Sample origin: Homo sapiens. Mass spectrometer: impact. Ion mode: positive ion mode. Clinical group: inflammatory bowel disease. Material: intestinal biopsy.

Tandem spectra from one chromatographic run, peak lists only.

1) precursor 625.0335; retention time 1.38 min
{477.9871, 0.04},{540.0042, 0.11},{558.0145, 0.04},{622.0267, 1.00},
{623.0294, 0.17}

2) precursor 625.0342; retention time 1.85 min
{477.9875, 0.05},{540.0037, 0.11},{558.0152, 0.04},{622.0261, 1.00},
{623.0286, 0.18}

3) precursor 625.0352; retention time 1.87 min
{477.9867, 0.04},{540.0035, 0.12},{558.0136, 0.04},{622.0258, 1.00},
{623.0288, 0.18}

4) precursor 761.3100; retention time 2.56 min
{184.1065, 0.07},{204.0976, 0.06},{212.1008, 0.18},{215.1027, 0.09},
{283.1384, 0.04},{284.1229, 0.09},{301.1490, 1.00},{302.1461, 0.13},
{330.1301, 0.46},{331.1328, 0.11},{385.1700, 0.06},{432.1900, 0.05},
{461.1750, 0.05},{482.2207, 0.05},{622.0328, 0.07},{677.9639, 0.08},
{695.9706, 0.04},{761.3125, 0.10}

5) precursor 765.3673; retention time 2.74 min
{110.0714, 0.20},{175.1173, 0.09},{181.1051, 0.11},{209.1035, 0.09},
{266.1225, 0.08},{337.1969, 0.21},{338.2052, 0.05},{365.1917, 0.17},
{366.1981, 0.07},{408.2328, 0.16},{436.2304, 0.17},{437.2304, 0.04},
{488.2770, 0.05},{622.2899, 0.06},{651.8030, 0.11},{652.3013, 0.16},
{716.3325, 0.05},{739.9564, 0.06},{745.3844, 0.05},{756.3675, 0.07},
{757.3621, 0.06},{765.3638, 1.00}

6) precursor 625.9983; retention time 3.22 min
{540.0038, 0.05},{541.0071, 0.09},{559.0193, 0.03},{622.0272, 0.16},
{623.0293, 1.00},{624.0314, 0.17}

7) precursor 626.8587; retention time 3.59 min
{233.1622, 0.04},{477.9940, 0.03},{540.0009, 0.04},{542.0105, 0.13},
{559.0172, 0.03},{560.0140, 0.03},{622.0247, 0.04},{623.0287, 0.34},
{624.0312, 1.00},{625.0339, 0.12}

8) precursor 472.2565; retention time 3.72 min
{133.0864, 0.06},{144.0769, 0.03},{177.1149, 0.03},{469.2484, 0.23},
{469.7516, 0.12},{470.2551, 0.03},{472.2560, 1.00}

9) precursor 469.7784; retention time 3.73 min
{133.0834, 0.95},{221.1337, 0.83},{251.0809, 1.00},{277.0905, 0.89}

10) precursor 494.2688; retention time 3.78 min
{120.0800, 0.03},{133.0860, 0.07},{144.0757, 0.03},{491.2556, 0.07},
{491.7610, 0.06},{494.2679, 1.00}

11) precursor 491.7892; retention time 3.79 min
{133.0868, 1.00}

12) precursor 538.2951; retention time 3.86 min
{133.0860, 0.04},{144.0749, 0.02},{251.0789, 0.01},{535.2855, 0.07},
{535.7843, 0.07},{536.2972, 0.04},{538.2938, 1.00}
